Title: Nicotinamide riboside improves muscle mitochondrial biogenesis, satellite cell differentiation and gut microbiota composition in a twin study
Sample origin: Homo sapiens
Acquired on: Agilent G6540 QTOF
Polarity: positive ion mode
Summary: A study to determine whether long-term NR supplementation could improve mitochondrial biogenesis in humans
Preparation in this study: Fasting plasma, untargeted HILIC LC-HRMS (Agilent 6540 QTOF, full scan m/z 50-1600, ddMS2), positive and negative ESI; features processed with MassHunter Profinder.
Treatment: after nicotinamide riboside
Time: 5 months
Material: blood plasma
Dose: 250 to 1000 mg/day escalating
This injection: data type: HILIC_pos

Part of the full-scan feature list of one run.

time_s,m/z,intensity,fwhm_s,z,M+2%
33,193.144,3.5e3,2,-,-
33,307.201,3.1e3,2,-,-
34,198.053,5.0e4,2,-,-
34,181.026,3.3e4,2,-,-
34,363.217,1.2e4,2,-,-
34,225.064,8.7e3,2,-,-
34,370.208,8.2e3,2,-,-
34,223.098,7.3e3,4,-,-
34,197.129,6.5e3,2,-,-
34,146.063,3.2e3,2,-,-
35,597.364,1.2e4,2,1,-
35,294.110,6.0e3,2,-,-
35,595.349,5.0e3,2,-,-
35,442.162,4.1e3,2,-,-
35,114.092,2.4e6,2,1,-
35,227.176,2.7e5,2,-,-
35,79.054,5.8e3,2,-,-
35,69.070,5.7e3,2,-,-
35,96.081,4.2e3,2,-,-
35,776.540,4.1e3,2,1,20
36,583.257,3.2e4,2,-,-
36,210.222,4.2e3,2,-,-
37,158.118,1.6e4,2,-,-
37,349.140,5.0e3,2,-,-
37,140.107,3.1e3,4,-,-
37,333.145,1.6e4,4,1,-
37,284.171,1.1e4,2,-,-
37,267.144,9.2e3,2,-,-
37,402.358,5.2e3,3,-,-
37,132.102,4.0e3,3,-,-
37,284.295,3.7e3,14,-,-
37,151.096,2.9e3,12,-,-
38,177.103,5.3e5,2,1,1
38,460.275,1.7e4,2,1,-
38,351.267,1.0e4,2,-,-
38,103.955,2.7e3,5,-,-
38,584.262,2.9e4,4,-,-
38,665.245,2.5e4,3,1,8
38,144.102,1.6e4,2,-,-
38,166.159,8.4e3,4,-,-
38,144.174,7.4e3,2,-,-
38,156.102,5.4e3,2,-,-
38,184.206,3.4e3,3,-,-
38,299.139,2.6e3,3,-,-
38,902.698,2.6e3,2,1,-
39,181.072,4.6e4,4,1,-
39,228.232,7.3e3,3,-,-
39,876.681,7.2e3,2,1,-
39,538.482,7.1e3,2,-,-
39,874.666,6.7e3,2,1,-
39,872.651,5.8e3,3,-,-
39,878.697,3.6e3,2,-,-
39,228.196,3.6e3,2,-,-
39,169.097,2.6e3,2,-,-
40,792.592,3.7e5,2,1,-
40,818.607,2.3e5,2,1,-
40,790.577,2.2e5,2,1,-
40,816.591,6.0e4,2,1,-
40,854.570,6.0e4,2,1,-
40,856.584,3.0e4,2,1,-
40,860.616,1.8e4,2,1,-
40,862.631,1.4e4,2,1,-
40,846.636,1.3e4,2,1,-
40,858.599,1.3e4,2,1,-
40,852.555,9.6e3,2,-,-
40,850.665,9.2e3,3,1,-
40,880.583,4.2e3,2,-,-
40,842.606,3.3e3,3,-,-
40,865.649,2.5e3,2,-,-
40,810.600,1.7e6,2,1,19
40,834.602,1.2e6,2,1,29
40,794.606,3.9e5,2,1,-
40,766.576,3.8e5,2,1,-
40,832.586,3.2e5,2,1,-
40,768.588,2.1e5,2,1,-
40,830.569,7.2e4,2,1,-
40,764.560,6.3e4,2,1,-
40,130.159,3.2e4,2,-,-
40,828.553,1.3e4,3,-,-
40,1558.156,2.7e3,3,-,-
41,806.569,3.2e6,2,1,-
41,808.583,1.8e6,2,1,-
41,1588.129,2.0e5,2,1,98
41,804.553,8.8e4,2,1,-
41,1575.156,1.5e4,2,1,-
41,1550.142,1.2e4,2,1,68
41,1580.167,5.3e3,3,1,47
42,782.568,3.2e6,2,1,-
42,784.583,1.6e6,3,1,-
42,780.553,1.5e6,2,1,-
42,786.599,1.2e6,3,1,15
42,1564.129,1.9e5,2,1,109
42,742.572,4.0e4,2,1,-
42,778.537,3.5e4,2,1,-
42,184.074,3.1e4,3,1,-
42,426.357,2.2e4,2,1,-
42,1555.156,6.0e3,3,1,47
42,1527.139,5.5e3,2,1,-
42,1524.128,5.0e3,3,1,-
42,428.371,3.0e3,2,-,-
42,758.570,6.1e6,3,1,-
42,756.555,3.4e5,2,1,-
42,1516.133,3.0e5,2,1,86
42,1540.130,2.0e5,2,1,98
42,1538.114,8.8e4,2,1,-
42,1514.115,3.5e4,2,-,-
42,754.538,2.8e4,2,1,-
42,773.587,2.5e4,2,-,-
42,1512.101,8.3e3,2,1,-
42,1537.103,7.3e3,2,-,-
42,125.000,5.3e3,3,-,-
42,425.346,3.1e3,2,-,-
43,732.555,2.8e5,2,1,20
43,730.539,9.7e4,2,1,-
43,185.129,5.8e4,2,1,-
43,706.539,3.5e4,2,1,9
43,195.123,2.7e4,3,1,-
43,1490.115,2.5e4,2,1,66
43,400.342,1.9e4,2,1,-
43,704.523,1.2e4,2,1,-
43,1488.099,9.9e3,2,1,-
43,720.555,6.0e3,2,1,-
43,396.311,5.8e3,2,-,-
43,1464.100,4.0e3,2,-,-
43,399.330,3.4e3,2,-,-
43,212.148,3.4e3,4,-,-
43,227.175,3.1e3,3,-,-
43,1511.101,2.5e3,4,-,-
43,370.296,1.5e5,2,1,-
43,358.295,4.2e4,2,1,-
43,372.310,2.6e4,2,1,-
43,392.279,2.5e4,2,1,-
43,750.543,2.3e4,2,1,-
43,394.295,7.7e3,2,-,-
43,122.096,7.4e3,14,-,-
43,151.096,7.0e3,3,-,-
43,678.507,5.5e3,2,-,-
43,126.091,4.0e3,2,-,-
43,777.571,3.9e3,2,-,-
43,1535.126,3.0e3,4,-,-
44,585.271,8.5e4,2,1,8
44,368.280,6.8e4,2,1,-
44,356.280,2.2e4,3,1,-
44,1342.832,1.8e4,2,1,66
44,464.386,1.7e4,2,1,-
44,570.309,1.5e4,2,-,-
44,724.527,1.3e4,2,1,-
44,1366.832,9.0e3,2,1,-
44,798.572,7.7e3,2,-,-
44,722.512,6.8e3,2,1,-
44,790.573,5.0e3,3,-,-
44,1369.848,4.0e3,2,1,-
44,1364.818,3.9e3,2,1,-
44,1390.831,3.9e3,2,1,-
44,316.212,3.9e3,2,-,-
44,128.107,3.4e3,2,-,-
44,1394.860,3.3e3,2,-,-
44,583.254,3.1e3,2,1,-
44,581.240,2.7e3,2,-,-
45,184.170,1.7e4,2,-,-
45,114.091,9.2e3,7,1,-
45,174.149,4.2e3,2,-,-
45,142.158,2.9e3,2,-,-
45,177.103,2.7e3,9,1,-
45,802.593,2.5e3,4,1,-
45,344.280,1.2e5,3,1,2
45,764.525,2.6e4,2,1,-
45,366.264,2.1e4,3,1,-
45,776.577,1.3e4,3,1,-
45,136.112,4.0e3,17,-,-
45,1523.091,2.8e3,2,-,-
46,342.264,1.6e5,2,1,-
46,774.569,1.6e4,3,1,-
46,740.524,7.0e3,3,1,-
46,390.264,2.9e3,4,-,-
46,738.508,2.5e3,2,1,-
46,193.098,4.1e4,3,1,-
46,138.128,5.2e3,2,-,-
46,793.591,4.4e3,5,-,-
47,340.254,2.1e4,4,1,-
47,330.264,7.7e3,5,1,23
47,748.535,4.4e3,6,-,-
47,125.107,2.9e3,6,-,-
49,328.249,6.8e4,4,1,-
49,316.249,3.9e5,4,1,2
49,153.066,9.3e4,4,1,-
49,386.291,3.6e3,4,1,-
50,140.143,1.6e4,4,1,-
50,146.980,4.5e3,19,-,-
50,146.081,4.5e3,2,-,-
51,338.233,8.2e3,4,1,-
51,136.039,7.1e3,2,-,-
51,490.352,5.6e3,4,1,-
51,130.159,3.9e3,13,1,-
51,284.295,3.1e3,37,1,-
51,314.233,1.7e5,4,1,-
51,174.149,5.2e4,3,1,-
51,284.170,1.4e4,2,1,-
51,267.144,8.3e3,2,1,-
51,183.113,5.9e3,2,1,-
